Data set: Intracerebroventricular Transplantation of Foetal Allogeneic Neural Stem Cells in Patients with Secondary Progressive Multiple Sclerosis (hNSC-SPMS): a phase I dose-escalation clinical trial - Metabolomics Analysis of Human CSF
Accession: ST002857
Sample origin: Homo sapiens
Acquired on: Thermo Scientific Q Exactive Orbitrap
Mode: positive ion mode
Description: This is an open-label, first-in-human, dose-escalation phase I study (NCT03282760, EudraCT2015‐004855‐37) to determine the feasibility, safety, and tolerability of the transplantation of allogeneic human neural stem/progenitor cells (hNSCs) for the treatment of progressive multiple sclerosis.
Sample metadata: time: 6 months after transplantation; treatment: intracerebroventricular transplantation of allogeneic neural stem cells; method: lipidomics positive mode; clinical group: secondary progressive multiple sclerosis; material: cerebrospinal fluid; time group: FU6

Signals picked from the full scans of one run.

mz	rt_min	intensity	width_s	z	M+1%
344.9845	0.18	1.5e5	7	-	-
217.1046	0.20	1.9e5	38	-	-
151.0478	0.20	1.6e5	7	-	-
438.9708	0.22	2.4e5	12	-	-
487.1094	0.22	2.3e5	22	-	-
320.8577	0.22	2.2e5	10	-	-
294.8163	0.22	2.2e5	9	-	-
436.7754	0.22	2.0e5	9	-	-
524.7940	0.24	2.3e5	12	-	-
444.7880	0.24	2.3e5	12	-	-
584.7496	0.24	2.2e5	10	-	-
460.8198	0.24	1.6e5	10	-	-
380.8134	0.24	1.6e5	11	-	-
564.5848	0.26	2.5e5	7	-	-
688.5729	0.26	2.3e5	7	-	-
386.7148	0.26	1.8e5	7	-	-
504.7440	0.26	1.4e5	10	-	-
552.7182	0.26	1.4e5	6	-	-
794.6205	0.28	2.5e5	7	-	-
714.6144	0.28	2.5e5	7	-	-
674.7085	0.28	2.4e5	7	-	-
792.6230	0.28	2.4e5	7	-	-
680.7001	0.28	2.4e5	7	-	-
472.8849	0.28	2.3e5	7	-	-
474.8819	0.28	2.2e5	9	-	-
332.9231	0.28	2.2e5	9	-	-
646.7858	0.28	2.1e5	7	-	-
650.6642	0.28	2.1e5	7	-	-
414.9262	0.28	2.0e5	9	-	-
796.6176	0.28	1.9e5	7	-	-
762.7034	0.28	1.9e5	6	-	-
450.8373	0.28	1.9e5	7	-	-
506.8252	0.28	1.9e5	11	-	-
306.9065	0.28	1.8e5	7	-	-
924.7127	0.28	1.8e5	7	-	-
252.9169	0.28	1.8e5	7	-	-
438.7980	0.28	1.8e5	6	-	-
296.8393	0.28	1.7e5	6	-	-
448.8403	0.28	1.6e5	7	-	-
576.7625	0.28	1.6e5	6	-	-
494.7596	0.28	1.6e5	6	-	-
434.8036	0.30	2.3e5	7	-	-
166.0838	0.30	2.3e5	7	-	-
886.8035	0.30	2.3e5	7	-	-
922.7155	0.30	2.3e5	7	-	-
890.7980	0.30	2.3e5	9	-	-
948.7560	0.30	2.3e5	7	-	-
518.8042	0.30	2.2e5	9	-	-
173.0421	0.30	2.2e5	9	-	-
946.7598	0.30	2.1e5	9	-	-
207.1106	0.30	2.1e5	9	-	-
261.1308	0.30	2.0e5	15	-	-
666.7532	0.30	2.0e5	9	-	-
862.7588	0.30	1.9e5	7	-	-
588.8277	0.30	1.6e5	6	-	-
578.9325	0.30	1.5e5	10	-	-
438.7724	0.30	1.5e5	7	-	-
273.0432	0.32	2.5e5	9	-	-
936.8892	0.32	2.5e5	9	-	-
389.0405	0.32	2.5e5	10	-	-
910.8478	0.32	2.4e5	9	-	-
210.0503	0.32	2.4e5	11	-	-
634.9194	0.32	2.3e5	9	-	-
207.0144	0.32	2.3e5	11	-	-
542.8486	0.32	2.2e5	11	-	-
318.8607	0.32	2.2e5	10	-	-
540.8513	0.32	2.2e5	10	-	-
502.7467	0.32	2.1e5	11	-	-
774.8813	0.32	2.0e5	9	-	-
269.1252	0.32	2.0e5	6	-	-
312.9882	0.32	2.0e5	10	-	-
402.8868	0.32	1.9e5	11	-	-
970.8036	0.32	1.9e5	7	-	-
342.9311	0.32	1.9e5	10	-	-
622.8537	0.32	1.8e5	6	-	-
994.8483	0.32	1.7e5	7	-	-
176.0659	0.32	1.7e5	9	-	-
149.0185	0.32	1.6e5	15	-	-
413.0052	0.32	1.5e5	12	-	-
470.8295	0.32	1.3e5	10	-	-
606.7968	0.34	2.5e5	10	-	-
566.8931	0.34	2.4e5	10	-	-
646.8973	0.34	2.4e5	10	-	-
690.7977	0.34	2.3e5	11	-	-
386.8293	0.34	2.2e5	12	-	-
772.8017	0.34	2.2e5	10	-	-
442.7911	0.34	2.2e5	11	-	-
602.9769	0.34	1.9e5	9	-	-
530.9565	0.34	1.9e5	5	-	-
624.8514	0.34	1.8e5	9	-	-
482.8672	0.34	1.7e5	9	-	-
495.0078	0.34	1.5e5	6	-	-
165.0135	0.34	1.2e5	12	-	-
670.9406	0.36	2.6e5	5	-	-
450.9493	0.36	2.3e5	6	-	-
616.9925	0.36	2.1e5	5	-	-
384.8322	0.36	2.1e5	11	-	-
530.8985	0.36	2.1e5	5	-	-
554.9174	0.36	1.9e5	5	-	-
228.0217	0.36	1.9e5	7	-	-
948.9837	0.36	1.9e5	9	-	-
698.9950	0.36	1.8e5	4	-	-
612.9010	0.36	1.5e5	5	-	-
452.9860	0.36	1.5e5	6	-	-
578.9606	0.38	2.3e5	6	-	-
500.9917	0.38	2.3e5	8	-	-
554.9431	0.38	2.2e5	6	-	-
472.9397	0.38	2.1e5	6	-	-
582.9948	0.38	2.0e5	6	-	-
390.9365	0.38	2.0e5	6	-	-
418.9887	0.38	1.7e5	10	-	-
366.8919	0.38	1.4e5	4	-	-
184.9773	0.38	1.3e5	6	-	-
664.9977	0.38	1.3e5	8	-	-
363.0150	0.38	1.3e5	5	-	-
423.2136	0.38	1.3e5	18	-	-
808.9386	0.38	1.2e5	6	-	-
636.9447	0.38	1.1e5	6	-	-
415.0518	0.38	1.0e5	6	-	-
191.0766	0.40	2.0e5	10	-	-
341.0337	0.40	1.8e5	6	-	-
287.0169	0.40	1.5e5	6	-	-
649.1235	0.40	1.1e5	11	1	55
286.9964	0.40	1.1e5	24	-	-
635.1481	0.40	1.0e5	8	-	-
352.9682	0.40	9.8e4	26	-	-
562.1288	0.40	9.8e4	9	-	-
413.2659	0.40	9.1e4	19	-	-
236.9981	0.40	8.8e4	8	-	-
501.0864	0.43	2.5e5	21	1	38
441.2243	0.43	1.8e5	9	-	-
175.1190	0.43	1.7e5	14	-	-
489.2245	0.43	8.6e4	18	-	-
307.0765	0.43	7.7e4	6	-	-
397.1410	0.43	7.2e4	22	-	-
379.1304	0.43	6.7e4	9	-	-
718.9475	0.43	5.5e4	6	-	-
189.0860	0.45	6.5e4	5	-	-
457.1985	0.45	6.3e4	19	-	-
353.0920	0.47	1.4e5	8	-	-
516.9742	0.47	6.7e4	21	-	-
680.9793	0.47	5.5e4	9	-	-
762.9819	0.47	5.5e4	8	-	-
281.9518	0.47	4.5e4	44	-	-
550.9724	0.47	4.0e4	8	-	-
273.1673	0.47	4.0e4	44	-	-
844.9850	0.47	3.6e4	8	-	-
330.9567	0.47	3.4e4	12	-	-
556.9958	0.47	2.9e4	5	-	-
299.1573	0.47	2.6e4	10	-	-
575.0157	0.49	2.5e5	19	1	27
502.3161	0.49	2.2e5	5	1	35
508.9903	0.49	2.2e5	22	1	15
426.9872	0.49	2.0e5	29	-	-
657.0184	0.49	1.6e5	15	1	33
590.9930	0.49	1.6e5	19	-	-
519.1964	0.49	1.5e5	4	-	-
228.1958	0.49	1.3e5	10	-	-
739.0206	0.49	1.1e5	15	-	-
295.1175	0.49	1.0e5	4	-	-
397.2008	0.49	9.5e4	4	-	-
672.9956	0.49	8.6e4	15	-	-
180.9783	0.49	7.4e4	55	-	-
821.0233	0.49	7.3e4	9	-	-
434.2444	0.49	6.3e4	5	-	-
754.9984	0.49	5.9e4	13	-	-
360.9582	0.49	5.5e4	35	-	-
529.2913	0.49	4.7e4	6	-	-
903.0253	0.49	4.5e4	5	-	-
837.0015	0.49	4.0e4	8	-	-
321.0854	0.49	3.9e4	8	-	-
147.1128	0.49	3.3e4	19	-	-
272.0172	0.49	3.1e4	15	-	-
297.0065	0.49	3.0e4	8	-	-
165.0008	0.49	2.9e4	10	-	-
300.2895	0.51	9.0e4	8	-	-
363.9548	0.51	5.6e4	43	-	-
279.0509	0.51	4.3e4	5	-	-
288.0299	0.51	4.0e4	13	-	-
696.9571	0.51	3.0e4	13	-	-
365.2774	0.53	2.2e5	6	-	-
183.0115	0.53	4.9e4	54	-	-
617.0047	0.53	4.4e4	13	-	-
353.0697	0.55	1.2e5	8	-	-
206.0274	0.55	1.1e5	46	-	-
535.0018	0.57	5.1e4	18	-	-
154.1200	0.57	2.7e4	16	-	-
370.9953	0.60	4.4e4	30	-	-
489.0708	0.60	3.0e4	13	-	-
355.0281	0.62	1.6e5	8	1	23
452.9983	0.62	7.5e4	17	1	30
198.9890	0.62	5.1e4	43	-	-
225.1484	0.62	4.9e4	8	-	-
553.0210	0.62	2.1e4	27	-	-
289.9806	0.62	1.7e4	9	-	-
288.9920	0.64	1.3e5	32	-	-
415.1515	0.64	6.2e4	21	-	-
505.1984	0.64	4.6e4	16	-	-
391.0912	0.64	3.3e4	6	-	-
439.1868	0.64	2.1e4	7	-	-
